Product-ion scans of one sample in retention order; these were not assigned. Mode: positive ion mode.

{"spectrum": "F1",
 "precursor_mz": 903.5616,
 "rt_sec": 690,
 "data": {"207.0441": 179, "225.0411": 246, "239.0990": 679, "285.0125": 297, "293.0640": 130, "293.2031": 128, "295.1014": 147, "299.0593": 338, "305.9761": 131, "341.0117": 410, "342.0155": 130, "355.0675": 408, "357.0761": 135, "359.0261": 544, "400.9827": 232, "415.0411": 133, "429.0901": 739, "430.0922": 145, "503.1101": 143, "566.2462": 159, "577.5177": 350, "578.5133": 166, "587.4618": 140, "593.2504": 146, "623.4946": 145, "624.2527": 208, "625.2631": 999, "626.2657": 604, "758.5851": 243, "782.5918": 264, "885.5496": 248, "887.5629": 179, "888.5605": 149, "900.6828": 509, "901.6771": 638, "903.5492": 398}}

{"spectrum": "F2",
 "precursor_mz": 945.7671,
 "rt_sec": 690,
 "data": {"195.0710": 32, "252.1236": 40, "255.1649": 48, "306.2842": 30, "338.1030": 30, "350.2066": 32, "419.2098": 55, "467.3849": 31, "517.2130": 29, "524.2726": 37, "615.5043": 44, "638.4749": 50, "650.5136": 29, "660.4845": 35, "670.4455": 30, "687.5223": 29, "693.5036": 32, "694.4731": 31, "695.5180": 43, "724.5807": 29, "767.4958": 33, "774.5934": 49, "782.4805": 29, "795.5864": 40, "810.5670": 36, "819.6248": 31, "843.6107": 36, "861.6483": 30, "884.7051": 34, "885.8032": 31, "900.6215": 48, "941.7320": 330, "942.7391": 390, "943.6464": 29, "943.7473": 168, "945.7694": 999}}

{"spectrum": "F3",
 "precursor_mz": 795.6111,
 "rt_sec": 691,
 "data": {"194.9975": 83, "221.1165": 126, "255.2288": 74, "263.2430": 85, "281.2319": 68, "283.2654": 75, "300.2935": 119, "311.2860": 75, "313.2945": 92, "461.1882": 109, "489.3666": 100, "513.3644": 70, "514.3597": 69, "515.3659": 112, "517.3589": 156, "539.3655": 128, "540.0869": 74, "540.3810": 141, "563.3826": 96, "576.5108": 96, "595.3802": 69, "615.4965": 90, "616.4915": 112, "655.4943": 89, "662.4601": 79, "708.5183": 68, "731.4305": 78, "736.6019": 211, "738.4822": 77, "760.6149": 90, "761.4137": 113, "792.6184": 150, "793.5241": 129, "793.5835": 83, "793.6354": 130, "795.6050": 999}}

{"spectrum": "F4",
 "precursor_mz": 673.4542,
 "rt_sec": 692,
 "data": {"181.1003": 92, "260.2489": 99, "293.2075": 44, "297.1512": 112, "297.2078": 64, "338.1801": 49, "364.2233": 71, "378.1556": 118, "393.3109": 72, "393.9731": 35, "487.3167": 92, "524.9542": 44, "534.3054": 53, "558.4412": 50, "575.5119": 51, "576.5083": 59, "592.5276": 55, "607.4670": 96, "613.5019": 46, "615.4919": 999, "615.5716": 60, "616.4988": 175, "617.5226": 77, "626.5123": 63, "631.4388": 112, "646.4314": 58, "668.5807": 50, "670.4946": 57, "670.5456": 66, "670.6373": 93, "670.6885": 33, "671.5439": 114, "671.6175": 89}}

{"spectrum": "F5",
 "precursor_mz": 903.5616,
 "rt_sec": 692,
 "data": {"193.1189": 167, "213.1202": 179, "221.0846": 338, "225.0419": 189, "281.0564": 330, "285.0150": 246, "299.0573": 639, "303.0120": 228, "304.1888": 183, "313.0792": 171, "341.0137": 231, "355.0709": 841, "356.0712": 321, "359.0355": 457, "415.0383": 242, "429.0859": 999, "430.0845": 398, "537.2451": 289, "538.2621": 222, "539.2577": 171, "565.2485": 407, "566.2407": 188, "577.5170": 355, "581.2779": 185, "616.4875": 174, "624.2554": 249, "625.2746": 688, "626.2715": 536, "627.2695": 221, "672.9622": 168, "782.5971": 164, "885.5577": 616, "886.5485": 179, "900.6792": 715, "901.6970": 412, "903.5543": 763}}

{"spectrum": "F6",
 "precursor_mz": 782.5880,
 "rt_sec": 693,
 "data": {"184.0714": 739, "195.0041": 49, "205.2017": 54, "227.0559": 47, "265.2491": 53, "361.1553": 50, "416.2762": 54, "419.0377": 62, "433.3159": 58, "444.3399": 48, "456.3707": 50, "503.4171": 45, "597.4767": 103, "615.4947": 165, "630.3923": 58, "650.4887": 48, "693.5056": 78, "694.5123": 56, "695.5187": 999, "696.5251": 679, "697.5364": 206, "698.5469": 78, "706.5805": 47, "708.5430": 163, "710.5911": 54, "722.4663": 46, "762.3138": 54, "762.6248": 61, "764.6785": 85, "778.6154": 107, "779.6031": 72, "780.5336": 62, "780.5651": 58, "780.6324": 48, "780.7318": 54, "782.5837": 315}}

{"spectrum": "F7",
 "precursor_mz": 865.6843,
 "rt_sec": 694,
 "data": {"184.0723": 38, "217.1896": 52, "245.1071": 54, "277.2134": 69, "291.1837": 90, "309.2814": 39, "317.2112": 33, "318.2048": 52, "319.2165": 33, "331.2051": 67, "353.2317": 65, "421.1800": 33, "467.3720": 57, "468.2986": 42, "491.4100": 34, "534.9669": 37, "536.9592": 56, "577.5154": 34, "583.4250": 53, "591.3688": 35, "601.5278": 54, "608.9890": 35, "611.1765": 32, "624.4871": 43, "639.3627": 39, "714.1177": 36, "759.1691": 32, "762.6310": 40, "764.5412": 48, "807.5745": 45, "811.8780": 56, "832.5760": 33, "853.5687": 58, "863.6501": 75, "863.7249": 58, "865.6887": 999}}

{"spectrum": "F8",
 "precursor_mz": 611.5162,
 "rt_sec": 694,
 "data": {"239.2409": 56, "245.2239": 58, "263.7220": 37, "267.9932": 53, "307.2259": 48, "311.2566": 36, "313.2657": 48, "319.2656": 28, "337.2696": 153, "355.0850": 46, "356.0670": 31, "411.2662": 47, "415.0292": 39, "421.2263": 48, "494.5389": 41, "553.4958": 33, "559.5215": 20, "575.4960": 57, "585.5734": 26, "595.9859": 52, "608.6373": 22, "609.1926": 46, "609.5101": 91, "609.6047": 36, "611.5156": 999}}

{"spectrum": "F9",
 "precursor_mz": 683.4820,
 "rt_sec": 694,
 "data": {"251.1847": 76, "253.2741": 93, "254.2898": 73, "256.0735": 69, "263.2086": 109, "264.2713": 280, "265.2535": 204, "282.2785": 415, "283.2830": 123, "300.2875": 262, "318.3011": 81, "349.3471": 83, "380.3167": 65, "384.3752": 76, "427.1468": 84, "429.1901": 62, "440.1984": 92, "476.3985": 70, "495.2620": 177, "496.2737": 112, "551.3360": 362, "552.3161": 81, "607.3859": 282, "608.4005": 212, "615.4951": 999, "616.5028": 266, "617.5140": 100, "621.4040": 64, "648.6369": 123, "649.6459": 69, "663.4590": 83, "666.6507": 200, "667.6509": 139, "668.6622": 86, "681.5872": 77, "681.6287": 113}}

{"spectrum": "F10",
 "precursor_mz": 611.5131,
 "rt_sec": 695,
 "data": {"263.2363": 36, "267.0016": 27, "277.2182": 51, "328.2356": 51, "330.2770": 27, "355.0631": 39, "368.9839": 40, "372.2410": 50, "490.0556": 38, "541.5106": 25, "591.5626": 33, "593.7277": 43, "608.4724": 33, "608.6068": 56, "609.6082": 32, "611.5121": 999}}

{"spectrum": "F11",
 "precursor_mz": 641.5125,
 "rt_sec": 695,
 "data": {"218.1985": 123, "283.2568": 103, "299.0640": 59, "302.9985": 45, "341.1918": 74, "357.3406": 88, "362.3358": 105, "369.3003": 45, "371.2221": 97, "594.5162": 48, "597.4019": 80, "603.5298": 92, "604.5392": 54, "639.4113": 122, "639.5388": 110, "639.5637": 148, "641.5157": 999}}

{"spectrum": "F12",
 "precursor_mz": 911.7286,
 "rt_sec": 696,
 "data": {"239.0940": 140, "240.1013": 276, "289.2135": 115, "295.1048": 223, "299.0618": 209, "300.1635": 222, "301.0699": 142, "318.1962": 102, "331.1913": 124, "342.0222": 110, "344.0135": 172, "355.0757": 230, "356.0761": 283, "357.0683": 316, "359.0229": 206, "360.0198": 105, "362.0263": 142, "415.0462": 165, "416.0401": 196, "417.0338": 128, "430.0869": 272, "431.0793": 259, "489.3685": 109, "503.1029": 117, "631.5251": 109, "654.4853": 109, "669.5070": 189, "849.6600": 156, "891.7043": 183, "892.6927": 99, "907.7235": 121, "908.5720": 109, "908.7249": 194, "909.5690": 120, "909.7099": 999, "911.7263": 987}}

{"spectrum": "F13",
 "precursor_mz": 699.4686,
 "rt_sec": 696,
 "data": {"189.1556": 76, "209.0130": 61, "225.0340": 56, "291.2990": 53, "300.0670": 62, "310.1737": 70, "320.2812": 61, "355.0696": 54, "359.0615": 61, "360.0263": 56, "364.2664": 50, "407.2967": 80, "425.0074": 53, "439.2221": 46, "540.4062": 51, "562.5037": 46, "570.5333": 52, "576.3848": 47, "576.5126": 46, "577.5082": 81, "597.4924": 93, "599.5008": 92, "607.3909": 64, "615.5853": 52, "624.4489": 59, "641.5093": 999, "641.6497": 109, "642.5079": 608, "644.5799": 48, "662.4617": 47, "662.6931": 53, "675.6514": 49, "695.5377": 110, "696.4446": 59, "697.6474": 69, "697.6865": 57}}

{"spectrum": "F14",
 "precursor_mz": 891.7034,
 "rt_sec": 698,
 "data": {"201.1632": 65, "296.8663": 85, "307.2615": 98, "317.2017": 111, "318.2084": 190, "320.2170": 100, "324.1436": 86, "337.2783": 74, "370.2159": 83, "415.0317": 68, "429.1135": 85, "448.2015": 91, "550.4592": 68, "575.5086": 90, "579.5096": 68, "592.2789": 73, "611.4590": 68, "615.4919": 66, "623.4904": 79, "633.4391": 83, "663.4556": 73, "698.6707": 86, "700.4984": 91, "706.6284": 99, "715.5708": 85, "719.5225": 90, "727.5312": 81, "781.5465": 87, "810.5886": 85, "816.6681": 90, "821.6152": 117, "887.7172": 90, "889.4474": 66, "889.6813": 303, "889.7365": 290, "891.7057": 999}}

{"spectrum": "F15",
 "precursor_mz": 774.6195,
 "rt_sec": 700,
 "data": {"194.9986": 45, "198.1176": 46, "281.0484": 38, "309.2725": 46, "319.2219": 50, "320.2333": 37, "355.0779": 49, "433.3438": 32, "482.3887": 42, "487.3150": 39, "494.3419": 30, "498.3700": 50, "512.3969": 43, "601.4991": 33, "615.5126": 47, "671.5352": 31, "684.5231": 29, "685.4984": 36, "687.5276": 59, "689.4913": 45, "691.4882": 87, "692.5041": 32, "693.9869": 42, "706.6300": 310, "707.6526": 147, "708.6456": 42, "713.5577": 37, "727.4470": 33, "728.6199": 35, "729.6155": 34, "730.8196": 39, "759.6052": 29, "771.6074": 66, "772.5071": 30, "772.5955": 70, "774.6196": 999}}

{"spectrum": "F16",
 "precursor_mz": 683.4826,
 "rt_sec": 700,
 "data": {"207.0933": 68, "216.0638": 71, "252.2686": 42, "262.2496": 51, "266.2531": 39, "270.2803": 43, "282.2782": 203, "283.2814": 62, "300.2863": 39, "318.3067": 43, "337.2737": 54, "350.2865": 40, "365.2206": 66, "366.3760": 52, "384.3868": 55, "443.3015": 47, "457.2702": 47, "495.2684": 142, "510.2704": 39, "551.3242": 49, "552.3552": 63, "554.9203": 53, "607.3795": 194, "615.4902": 999, "616.5010": 288, "617.5059": 65, "627.4198": 45, "649.6824": 41, "663.4349": 51, "666.6268": 153, "666.6724": 54, "668.6646": 64, "680.5627": 40, "681.6099": 87, "681.6910": 39, "681.8177": 78}}

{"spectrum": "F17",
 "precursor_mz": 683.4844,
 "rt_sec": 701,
 "data": {"175.1435": 71, "211.2384": 83, "232.0948": 87, "239.1234": 67, "251.7161": 73, "264.2699": 161, "273.1291": 111, "282.2783": 383, "283.2851": 136, "283.7368": 67, "300.3008": 118, "303.2181": 76, "313.2697": 70, "335.2497": 60, "367.0387": 66, "403.3483": 69, "409.2797": 102, "418.2994": 70, "468.3197": 112, "495.2630": 158, "496.2661": 183, "507.4690": 61, "551.3404": 229, "552.3383": 134, "605.6121": 77, "607.3848": 242, "615.4893": 999, "616.5063": 509, "617.4999": 336, "648.6517": 133, "663.4516": 95, "666.6398": 140, "667.6646": 83, "670.4334": 108, "680.6688": 152, "681.4926": 97}}

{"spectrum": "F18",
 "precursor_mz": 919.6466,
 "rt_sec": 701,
 "data": {"204.0583": 81, "213.1537": 65, "227.1440": 76, "272.2145": 74, "290.1474": 82, "323.2975": 76, "365.2323": 82, "371.1444": 66, "377.1843": 64, "423.2612": 109, "565.9617": 63, "575.3983": 110, "576.5121": 86, "595.4813": 90, "604.4731": 85, "632.5160": 76, "637.4755": 109, "748.5160": 66, "749.5248": 78, "790.9816": 99, "801.6486": 76, "823.6526": 91, "857.7501": 63, "859.6185": 103, "861.7298": 105, "865.6644": 81, "880.6675": 64, "883.7344": 72, "898.7217": 68, "902.7772": 63, "915.7305": 86, "916.7410": 170, "917.6299": 236, "917.7347": 199, "917.8231": 83, "919.6562": 999}}

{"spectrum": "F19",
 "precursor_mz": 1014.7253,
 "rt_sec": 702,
 "data": {"223.0660": 89, "294.1840": 174, "300.0540": 88, "306.1561": 104, "342.1682": 85, "397.0013": 104, "418.2360": 75, "424.1921": 102, "425.1965": 102, "476.2009": 101, "587.3669": 135, "599.5103": 95, "627.3328": 74, "642.5370": 87, "720.5930": 105, "720.9943": 114, "765.4839": 87, "824.7257": 85, "852.9960": 86, "853.5881": 145, "902.5927": 145, "909.6096": 82, "919.6761": 76, "943.7796": 89, "943.8585": 79, "946.7484": 104, "946.8550": 93, "956.4747": 117, "1010.3501": 78, "1010.7616": 120, "1011.7068": 139, "1011.7476": 201, "1012.3530": 148, "1012.7049": 240, "1012.7735": 81, "1014.7244": 999}}

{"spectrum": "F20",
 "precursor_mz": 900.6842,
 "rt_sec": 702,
 "data": {"182.1117": 86, "239.2354": 94, "247.2016": 104, "259.2014": 128, "263.1809": 120, "269.2297": 133, "275.2017": 111, "277.2229": 126, "302.1762": 124, "304.1063": 87, "309.2898": 133, "326.0653": 173, "341.2990": 94, "389.2049": 85, "392.2913": 82, "418.2667": 87, "429.2749": 100, "430.3736": 81, "507.3938": 92, "615.5125": 84, "617.4594": 88, "641.5256": 85, "647.4332": 102, "695.5167": 90, "697.5815": 84, "759.5753": 121, "760.6077": 97, "762.5941": 90, "782.5104": 84, "867.6489": 88, "883.7167": 87, "885.5023": 115, "897.6932": 193, "897.7452": 184, "898.7216": 127, "900.6787": 999}}

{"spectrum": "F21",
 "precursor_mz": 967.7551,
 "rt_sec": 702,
 "data": {"231.2065": 108, "243.2059": 92, "257.1854": 103, "266.2484": 139, "307.1646": 106, "344.1511": 102, "347.8833": 89, "370.1255": 104, "459.3435": 122, "560.3956": 89, "644.5159": 108, "669.4905": 86, "686.4863": 119, "687.4734": 89, "785.6044": 96, "802.7316": 129, "806.5812": 104, "811.6049": 95, "815.6617": 88, "836.6876": 96, "837.6226": 96, "853.6269": 95, "855.5945": 82, "881.6906": 104, "908.8455": 151, "909.7769": 104, "909.9572": 128, "910.7419": 222, "911.7290": 121, "963.6829": 100, "964.6582": 95, "964.6909": 129, "964.7806": 117, "965.6223": 118, "965.7514": 353, "967.7487": 999}}

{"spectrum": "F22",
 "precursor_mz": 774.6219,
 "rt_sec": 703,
 "data": {"233.1692": 52, "265.1487": 47, "304.2281": 50, "355.0737": 57, "356.0548": 55, "376.3091": 56, "431.3581": 59, "465.2404": 54, "485.3413": 61, "494.3432": 79, "498.3953": 81, "525.8403": 50, "565.3995": 43, "604.8941": 50, "641.3693": 45, "641.5055": 50, "643.5271": 44, "645.5432": 100, "665.6534": 51, "685.4982": 146, "687.5253": 114, "688.5018": 86, "688.5375": 54, "691.4872": 62, "693.5013": 53, "706.6183": 126, "707.6500": 100, "712.5262": 68, "713.5387": 64, "756.5978": 77, "759.5932": 71, "760.6030": 88, "771.6029": 112, "772.5953": 148, "772.6514": 57, "774.6226": 999}}

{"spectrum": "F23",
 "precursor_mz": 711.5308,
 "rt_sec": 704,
 "data": {"201.0152": 57, "245.2225": 60, "303.2268": 111, "304.2280": 73, "306.1628": 87, "312.3046": 55, "376.3150": 117, "377.3181": 780, "378.3214": 225, "428.3332": 109, "431.2910": 579, "432.2962": 174, "433.3126": 67, "434.3062": 83, "446.3407": 333, "447.3482": 153, "448.3623": 77, "450.3031": 56, "456.2470": 65, "470.3366": 79, "473.3681": 79, "474.3734": 130, "475.3905": 103, "480.3536": 72, "575.5054": 83, "597.4842": 151, "641.5087": 285, "642.5102": 139, "643.4520": 71, "645.5438": 123, "646.5623": 57, "679.5333": 143, "708.4768": 63, "708.5754": 943, "709.5776": 725, "711.5322": 999}}

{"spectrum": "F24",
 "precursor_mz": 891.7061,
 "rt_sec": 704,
 "data": {"212.1281": 74, "221.0802": 91, "311.1472": 94, "318.2048": 101, "325.2325": 88, "515.3674": 78, "516.2371": 80, "531.2286": 121, "537.4317": 76, "543.7597": 87, "550.2792": 90, "559.2460": 86, "573.4869": 103, "576.9042": 98, "578.5079": 96, "578.5386": 74, "591.2570": 535, "592.2628": 183, "593.2609": 170, "609.2745": 224, "610.2599": 304, "611.2601": 103, "637.4892": 213, "655.4280": 73, "736.6045": 145, "747.6432": 76, "757.5724": 74, "774.6291": 91, "779.6223": 78, "871.5544": 153, "888.6578": 78, "889.5570": 111, "889.6048": 73, "889.6829": 330, "889.7706": 108, "891.7155": 999}}

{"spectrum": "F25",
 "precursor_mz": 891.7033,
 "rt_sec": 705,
 "data": {"207.1585": 111, "232.2140": 77, "263.2422": 77, "277.1402": 87, "287.1931": 106, "292.1618": 105, "317.2041": 130, "371.3290": 81, "433.2215": 86, "444.3704": 98, "478.9642": 79, "500.5101": 76, "533.2479": 79, "559.2260": 80, "577.2287": 92, "591.2601": 276, "592.2704": 313, "593.2553": 232, "608.0222": 80, "609.2684": 335, "610.2821": 162, "610.4445": 104, "612.4694": 95, "637.4789": 84, "671.5281": 77, "699.5184": 93, "712.3927": 93, "720.6296": 76, "735.5465": 91, "784.4985": 81, "833.7693": 103, "887.7069": 198, "888.6564": 94, "889.6235": 75, "889.6729": 238, "891.7036": 999}}

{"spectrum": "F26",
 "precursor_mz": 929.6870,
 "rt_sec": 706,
 "data": {"181.9516": 69, "193.1567": 66, "217.1948": 64, "261.2158": 63, "278.2223": 74, "293.2073": 80, "307.1472": 62, "380.1727": 72, "421.0037": 68, "502.3638": 65, "564.3663": 60, "575.4072": 66, "599.4984": 128, "600.4611": 67, "603.5316": 78, "613.4749": 80, "615.4956": 110, "627.4996": 64, "630.4963": 63, "635.4623": 64, "637.4756": 89, "651.4425": 82, "694.4599": 69, "758.5892": 98, "759.5815": 62, "797.6340": 86, "802.5674": 65, "803.5861": 154, "804.5905": 87, "834.5920": 74, "868.6478": 76, "925.6999": 125, "926.1171": 63, "926.6993": 146, "927.6733": 244, "929.6877": 999}}

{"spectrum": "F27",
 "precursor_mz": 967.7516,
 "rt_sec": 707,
 "data": {"277.0690": 65, "341.3011": 93, "363.1455": 88, "366.2381": 75, "468.3674": 67, "603.5372": 123, "614.4589": 76, "619.4561": 63, "638.4906": 101, "655.4115": 65, "683.4950": 65, "686.4948": 85, "717.4373": 69, "780.5718": 101, "781.6326": 72, "784.0700": 65, "795.6021": 67, "802.5634": 65, "834.9754": 94, "862.6255": 69, "897.7418": 63, "903.0210": 80, "908.6924": 84, "909.7117": 148, "910.7178": 184, "910.7997": 72, "911.7411": 169, "912.7280": 81, "913.7397": 103, "929.0135": 68, "947.7416": 72, "963.7253": 209, "964.7332": 62, "965.2150": 63, "965.7408": 510, "967.7498": 999}}

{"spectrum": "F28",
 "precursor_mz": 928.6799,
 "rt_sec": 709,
 "data": {"233.0757": 36, "261.2178": 42, "280.2743": 51, "293.2102": 58, "317.2058": 46, "326.0710": 37, "354.2221": 37, "355.0749": 54, "373.1021": 72, "379.1714": 50, "477.2863": 37, "497.4387": 38, "503.3638": 43, "531.4099": 37, "599.4954": 60, "600.5073": 41, "614.4771": 52, "615.4765": 60, "616.4975": 69, "694.5085": 41, "758.5909": 39, "760.6201": 38, "796.6616": 39, "798.6150": 45, "803.6057": 49, "817.5731": 47, "845.6188": 37, "865.6029": 42, "865.6868": 43, "868.6655": 120, "869.6553": 75, "885.6630": 42, "894.7471": 38, "925.7009": 96, "926.6832": 334, "928.6815": 999}}

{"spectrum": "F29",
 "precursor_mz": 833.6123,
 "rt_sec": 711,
 "data": {"205.1027": 50, "225.0439": 74, "249.0771": 79, "267.0846": 121, "268.0878": 174, "285.0911": 239, "299.0626": 50, "348.1767": 53, "356.0747": 59, "359.0678": 49, "395.2938": 61, "480.2513": 59, "486.4450": 64, "521.4624": 68, "545.4783": 65, "549.3521": 54, "552.3612": 76, "574.4806": 62, "579.3586": 51, "617.3706": 57, "628.4397": 56, "632.9179": 66, "695.4623": 56, "695.5433": 60, "707.6306": 50, "720.5717": 74, "720.6081": 60, "721.5171": 51, "764.5968": 50, "765.5414": 62, "769.5788": 51, "773.5714": 82, "797.6473": 50, "831.5953": 239, "831.7242": 109, "833.6115": 999}}

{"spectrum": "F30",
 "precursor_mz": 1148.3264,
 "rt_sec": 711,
 "data": {"221.0785": 104, "223.0618": 110, "225.0449": 117, "239.0988": 218, "281.0539": 178, "285.0141": 106, "297.0841": 205, "298.0813": 97, "299.0630": 385, "300.0658": 157, "301.0527": 95, "341.0044": 95, "355.0683": 972, "356.0726": 604, "357.0639": 217, "358.0584": 138, "359.0293": 333, "359.0689": 128, "361.0203": 115, "371.1019": 999, "372.1078": 191, "373.0923": 214, "374.0894": 115, "375.0800": 195, "429.0928": 803, "430.0949": 230, "431.0897": 94, "445.1187": 764, "447.1166": 232, "497.0217": 102, "503.1055": 95, "865.3672": 90, "922.1209": 113, "1024.7709": 85, "1144.1876": 128, "1145.8917": 86}}

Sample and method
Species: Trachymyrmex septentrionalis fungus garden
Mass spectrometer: maXis
Material: fungus garden
Extract: dichloromethane/methanol
Method: C18 reversed phase, ESI, maXis Q-TOF
Study: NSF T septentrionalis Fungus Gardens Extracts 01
